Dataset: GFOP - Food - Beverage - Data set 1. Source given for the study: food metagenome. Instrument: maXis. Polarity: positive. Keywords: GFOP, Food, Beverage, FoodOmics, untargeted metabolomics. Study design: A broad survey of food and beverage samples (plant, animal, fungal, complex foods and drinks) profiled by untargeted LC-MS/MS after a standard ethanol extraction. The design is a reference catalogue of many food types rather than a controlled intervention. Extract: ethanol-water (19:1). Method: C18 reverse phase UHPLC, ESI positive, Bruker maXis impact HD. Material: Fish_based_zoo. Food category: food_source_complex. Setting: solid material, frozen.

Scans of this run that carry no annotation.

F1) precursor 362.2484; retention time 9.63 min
(108.0440,7)
(136.0761,11)
(278.1525,7)
(290.1524,9)
(292.1722,11)
(306.1871,23)
(308.1994,7)
(319.1944,16)
(320.1939,8)
(362.2482,100)

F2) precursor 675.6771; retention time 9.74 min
(149.1317,6)
(184.0729,100)
(185.0760,6)
(254.2484,6)
(303.3057,13)
(321.3148,21)
(322.3190,6)
(338.3404,99)
(339.3419,28)
(673.4916,10)

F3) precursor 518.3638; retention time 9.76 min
(173.0840,3)
(188.1066,7)
(201.1147,74)
(202.1187,11)
(216.1382,100)
(217.1412,17)
(234.1488,4)
(361.1942,9)
(417.2564,5)
(473.3193,2)

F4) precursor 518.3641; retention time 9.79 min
(188.1064,8)
(201.1146,77)
(202.1180,9)
(216.1380,100)
(217.1423,15)
(234.1467,5)
(305.1297,4)
(361.1937,12)
(362.1965,4)
(417.2530,6)

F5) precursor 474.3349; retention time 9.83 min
(165.0899,21)
(361.1937,18)
(390.2417,34)
(444.2892,32)
(445.2906,13)
(454.3140,13)
(459.3145,70)
(460.3133,18)
(472.3215,14)
(474.3364,100)

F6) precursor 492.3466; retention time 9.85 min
(173.0840,4)
(188.1063,13)
(201.1147,62)
(202.1192,6)
(216.1374,100)
(217.1424,15)
(218.1161,5)
(234.1491,21)
(235.1527,3)
(361.1919,3)

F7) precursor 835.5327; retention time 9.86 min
(184.0731,100)
(185.0761,7)
(239.2365,4)
(263.2361,4)
(313.2729,4)
(575.5036,93)
(576.5070,37)
(577.5103,9)
(832.5837,8)
(833.5876,6)

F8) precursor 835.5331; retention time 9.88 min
(184.0730,100)
(185.0761,6)
(239.2375,5)
(263.2363,3)
(313.2756,3)
(575.5039,85)
(576.5071,34)
(577.5094,6)
(832.5846,10)
(833.5878,6)

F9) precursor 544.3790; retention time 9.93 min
(188.1068,4)
(201.1149,60)
(202.1179,9)
(216.1381,100)
(217.1414,16)

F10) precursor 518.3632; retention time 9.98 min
(188.1068,45)
(189.1130,6)
(201.1140,3)
(216.1382,100)
(217.1389,16)
(218.1179,16)
(219.1240,6)
(234.1487,88)
(235.1522,16)
(518.3622,3)

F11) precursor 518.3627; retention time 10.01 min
(188.1075,41)
(189.1112,6)
(201.1155,7)
(216.1381,100)
(217.1406,18)
(218.1183,18)
(219.1248,6)
(234.1488,90)
(235.1517,16)
(518.3596,4)

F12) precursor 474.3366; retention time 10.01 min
(268.1696,19)
(269.1753,5)
(323.2392,2)
(324.2356,2)
(338.2088,4)
(338.2603,2)
(418.2741,21)
(419.2785,8)
(456.3279,6)
(474.3377,100)

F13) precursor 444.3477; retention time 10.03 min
(173.0844,6)
(186.0898,4)
(188.1069,6)
(201.1148,100)
(202.1180,13)
(216.1381,84)
(217.1409,14)
(218.1424,3)
(234.1457,3)
(428.3113,3)

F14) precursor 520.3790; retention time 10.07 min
(180.1001,4)
(188.1066,8)
(201.1145,59)
(202.1171,8)
(216.1382,100)
(217.1406,17)
(218.1513,8)
(234.1473,17)
(235.1527,4)
(236.1632,7)

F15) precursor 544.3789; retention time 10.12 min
(188.1068,34)
(189.1128,5)
(201.1146,2)
(216.1382,100)
(217.1397,16)
(218.1181,12)
(219.1239,4)
(234.1487,91)
(235.1523,15)
(544.3768,6)

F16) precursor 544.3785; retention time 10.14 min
(188.1068,41)
(189.1128,6)
(216.1380,100)
(217.1391,15)
(218.1182,15)
(219.1236,5)
(234.1486,94)
(235.1517,16)
(544.3776,4)

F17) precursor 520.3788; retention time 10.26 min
(188.1070,40)
(189.1116,5)
(216.1382,100)
(217.1403,15)
(218.1170,15)
(219.1229,5)
(234.1489,85)
(235.1525,14)
(520.3781,4)

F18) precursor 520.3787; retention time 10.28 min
(188.1066,28)
(189.1230,4)
(201.1145,18)
(216.1381,100)
(217.1417,16)
(218.1172,10)
(219.1235,5)
(234.1484,63)
(235.1510,10)
(520.3808,4)

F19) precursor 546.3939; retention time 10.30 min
(188.1070,33)
(189.1115,5)
(216.1379,100)
(217.1395,15)
(218.1184,11)
(219.1233,5)
(234.1485,95)
(235.1520,15)
(546.3960,5)

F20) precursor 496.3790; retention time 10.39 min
(188.1067,47)
(189.1133,8)
(216.1382,100)
(217.1384,18)
(218.1182,19)
(219.1236,6)
(234.1489,99)
(235.1524,17)
(496.3795,3)

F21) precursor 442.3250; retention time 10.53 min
(161.0834,4)
(189.0784,42)
(190.0814,6)
(204.1017,100)
(205.1044,15)
(388.2670,2)
(399.2586,3)

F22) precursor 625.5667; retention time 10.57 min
(363.3372,5)
(365.3525,6)
(393.9707,3)
(475.9943,4)
(477.9897,5)
(540.0057,14)
(558.0175,5)
(622.0290,100)
(623.0317,35)
(624.0346,6)

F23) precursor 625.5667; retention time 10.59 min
(393.9712,3)
(455.9865,3)
(475.9940,3)
(477.9898,6)
(540.0063,14)
(541.0087,3)
(558.0173,5)
(622.0292,100)
(623.0319,35)
(624.0341,6)

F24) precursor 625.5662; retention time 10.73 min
(393.9692,3)
(455.9876,2)
(475.9936,4)
(477.9892,5)
(540.0054,12)
(541.0079,3)
(558.0166,5)
(622.0289,100)
(623.0316,34)
(624.0335,6)

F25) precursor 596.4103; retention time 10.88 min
(204.1017,100)
(205.1058,13)
(323.1520,30)
(324.1549,9)
(339.3364,9)
(348.1573,9)
(445.2592,9)
(512.3168,27)
(513.3201,14)
(596.4102,40)

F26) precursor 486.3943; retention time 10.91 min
(188.1059,44)
(202.1225,28)
(203.1241,7)
(216.1383,100)
(217.1425,14)
(218.1203,10)
(220.1329,23)
(234.1491,91)
(235.1514,16)
(483.3488,7)

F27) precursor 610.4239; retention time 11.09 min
(204.1009,29)
(308.2955,38)
(310.3108,71)
(325.3213,40)
(327.3363,100)
(353.3515,18)
(358.3113,42)
(375.3370,38)
(563.5511,46)
(564.5546,18)

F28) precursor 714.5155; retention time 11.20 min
(121.1013,4)
(184.0747,6)
(218.1541,100)
(219.1588,15)
(239.2393,3)
(433.2850,13)
(434.2892,8)
(573.4891,62)
(574.4939,28)
(575.4965,8)

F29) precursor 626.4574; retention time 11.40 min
(86.0968,13)
(348.3262,18)
(350.3422,27)
(351.3456,4)
(365.3528,96)
(366.3561,16)
(367.3685,100)
(368.3725,17)
(623.0314,7)
(626.4569,7)

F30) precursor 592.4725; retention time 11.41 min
(202.1228,8)
(216.1383,3)
(217.1444,5)
(310.3094,3)
(325.3258,2)
(576.4410,28)
(577.4446,11)
(578.4522,3)
(590.4620,6)
(592.4715,100)

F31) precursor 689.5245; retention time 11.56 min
(178.1244,3)
(218.1540,100)
(219.1582,15)
(296.1998,3)
(433.2848,16)
(434.2888,4)

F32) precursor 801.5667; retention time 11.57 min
(184.0728,100)
(185.0758,4)
(438.2863,4)
(447.3012,5)
(467.3120,5)
(496.3284,7)
(496.8341,6)
(505.3341,5)
(525.3582,5)
(795.5505,4)

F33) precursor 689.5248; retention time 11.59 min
(178.1211,2)
(184.0742,4)
(218.1542,100)
(219.1557,15)
(433.2873,16)
(434.2890,5)
(687.5220,3)
(689.5233,7)

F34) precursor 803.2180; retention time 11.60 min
(184.0732,100)
(185.0745,6)
(307.2626,4)
(409.2693,5)
(438.2852,5)
(438.7916,4)
(467.3116,5)
(496.3273,3)
(795.5485,4)
(803.2191,40)

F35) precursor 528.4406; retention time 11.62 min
(188.1072,30)
(189.1116,6)
(216.0931,2)
(216.1379,100)
(217.1394,11)
(218.1185,11)
(234.1500,93)
(235.1522,14)
(469.3268,2)
(528.4380,5)

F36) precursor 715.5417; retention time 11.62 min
(178.1229,5)
(184.0743,4)
(218.1533,100)
(219.1572,16)
(433.2805,12)
(434.2841,5)
(573.4845,16)
(574.4897,5)
(577.5244,8)
(715.5439,3)

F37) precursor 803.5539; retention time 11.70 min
(146.9808,9)
(184.0732,100)
(438.2905,10)
(467.3090,8)
(467.8096,8)
(496.3306,13)
(525.3481,9)
(583.3907,9)
(619.4696,8)
(803.5540,69)

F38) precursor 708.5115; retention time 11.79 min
(439.2046,11)
(495.2660,72)
(496.2709,21)
(551.3288,97)
(552.3317,40)
(607.3914,100)
(608.3956,47)
(663.4525,86)
(664.4597,41)
(665.4610,12)

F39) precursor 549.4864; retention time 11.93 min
(296.2953,100)
(549.4872,69)

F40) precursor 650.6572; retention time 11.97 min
(324.3256,13)
(341.3524,72)
(342.3521,14)
(350.3438,18)
(351.3434,9)
(367.3701,77)
(368.3715,18)
(605.5987,100)
(606.6002,42)
(607.6058,7)

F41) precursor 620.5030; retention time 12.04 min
(393.9708,12)
(455.9850,14)
(475.9883,13)
(477.9888,22)
(540.0044,58)
(541.0081,11)
(558.0163,24)
(604.4727,35)
(605.4780,11)
(620.5034,100)

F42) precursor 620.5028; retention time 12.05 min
(202.1222,9)
(393.9672,7)
(455.9889,8)
(475.9972,10)
(477.9884,15)
(540.0062,35)
(558.0164,15)
(604.4730,27)
(605.4780,10)
(620.5030,100)

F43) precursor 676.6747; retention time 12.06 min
(184.0732,5)
(350.3410,27)
(351.3432,8)
(367.3162,5)
(367.3692,100)
(368.3680,30)
(575.5154,5)
(631.6154,72)
(632.6187,22)
(633.6217,6)

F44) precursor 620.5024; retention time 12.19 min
(202.1221,8)
(216.1369,7)
(475.9943,7)
(477.9870,12)
(540.0059,27)
(558.0154,10)
(604.4738,29)
(605.4789,13)
(618.4873,19)
(620.5027,100)

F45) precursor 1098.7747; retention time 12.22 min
(133.0877,7)
(177.1132,7)
(245.2243,8)
(263.2367,13)
(307.2637,100)
(308.2687,20)
(309.2757,6)
(545.4029,4)
(743.5049,4)
(1098.7773,45)

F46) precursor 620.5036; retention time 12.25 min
(202.1232,11)
(216.1382,23)
(217.1444,8)
(477.9887,11)
(540.0049,32)
(558.0168,10)
(604.4728,35)
(605.4769,15)
(618.4867,33)
(620.5028,100)

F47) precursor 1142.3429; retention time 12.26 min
(133.0852,6)
(239.1508,5)
(245.2308,9)
(263.2354,11)
(307.2635,100)
(308.2639,16)
(309.2726,6)
(701.9880,5)
(1095.7040,7)
(1142.3429,64)

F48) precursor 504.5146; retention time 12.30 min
(240.2637,9)
(242.2516,13)
(242.2860,100)
(243.2900,16)
(324.3270,9)
(338.3418,13)
(352.3546,13)
(366.3730,7)
(408.4229,9)
(504.5132,74)

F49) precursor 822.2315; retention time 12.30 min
(184.0762,18)
(307.2649,23)
(409.2651,13)
(438.2858,20)
(467.3070,17)
(496.3308,12)
(525.3489,13)
(525.8505,13)
(583.3950,14)
(822.2324,100)

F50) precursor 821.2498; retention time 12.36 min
(184.0744,100)
(307.2601,84)
(351.2263,43)
(409.2662,72)
(467.3101,60)
(496.3301,44)
(525.3515,40)
(554.3682,54)
(795.5536,47)
(819.6147,41)

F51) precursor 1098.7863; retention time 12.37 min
(133.0860,10)
(239.1467,7)
(245.2287,10)
(263.2356,8)
(307.2633,100)
(308.2645,22)
(309.2722,7)
(1044.6670,5)
(1097.0830,6)
(1098.7762,49)

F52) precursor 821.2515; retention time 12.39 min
(117.0884,50)
(175.1313,54)
(184.0744,67)
(307.2613,100)
(409.2687,61)
(496.3271,84)
(505.3376,52)
(525.3492,83)
(525.8563,49)
(819.5962,74)

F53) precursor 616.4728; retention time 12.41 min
(149.0963,7)
(204.1011,13)
(337.1676,15)
(338.1714,4)
(362.1753,7)
(405.2319,3)
(460.2836,4)
(488.3175,4)
(530.3636,4)
(616.4730,100)

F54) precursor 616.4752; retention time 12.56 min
(204.1011,15)
(337.1627,6)
(362.1844,7)
(477.9795,6)
(540.0035,18)
(558.0151,10)
(604.4717,26)
(613.5267,14)
(614.5341,9)
(616.4734,100)

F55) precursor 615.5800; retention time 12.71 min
(260.2362,6)
(336.3257,22)
(338.3414,23)
(353.3548,27)
(354.3575,5)
(355.3710,25)
(356.3722,4)
(602.4545,10)
(604.4747,12)
(615.5806,100)

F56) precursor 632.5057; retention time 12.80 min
(151.0742,7)
(201.1160,6)
(202.1223,10)
(216.1391,13)
(217.1453,10)
(349.1794,5)
(366.2061,5)
(616.4745,21)
(617.4787,10)
(632.5041,100)

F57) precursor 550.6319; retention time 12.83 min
(298.3449,6)
(550.6292,100)

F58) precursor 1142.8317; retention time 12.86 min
(133.0854,11)
(245.2276,7)
(263.2355,14)
(307.2635,100)
(308.2639,26)
(309.2801,5)
(1095.6987,5)
(1096.6965,5)
(1140.8127,6)
(1142.8383,58)

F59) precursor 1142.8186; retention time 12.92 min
(133.0828,5)
(165.1674,4)
(245.2271,10)
(263.2358,18)
(264.2350,5)
(307.2638,100)
(308.2656,18)
(309.2711,7)
(1095.7000,7)
(1140.8529,4)

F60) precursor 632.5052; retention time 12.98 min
(350.3422,13)
(352.3568,14)
(367.3695,51)
(368.3718,11)
(369.3833,45)
(370.3882,11)
(616.4744,18)
(617.4769,8)
(629.5963,24)
(632.5040,100)

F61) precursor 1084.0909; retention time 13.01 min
(133.0851,8)
(177.1105,8)
(245.2272,10)
(263.2359,15)
(307.2010,3)
(307.2638,100)
(308.2650,18)
(309.2682,4)
(1081.7812,4)
(1084.0981,41)

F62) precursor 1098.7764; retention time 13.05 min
(89.0602,5)
(133.0847,9)
(163.1467,4)
(239.1501,5)
(245.2245,14)
(263.2374,16)
(307.2634,100)
(308.2695,24)
(309.2787,6)
(1098.7791,38)

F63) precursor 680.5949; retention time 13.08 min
(184.0710,11)
(367.3614,3)
(369.3818,3)
(616.5656,3)
(680.5947,100)
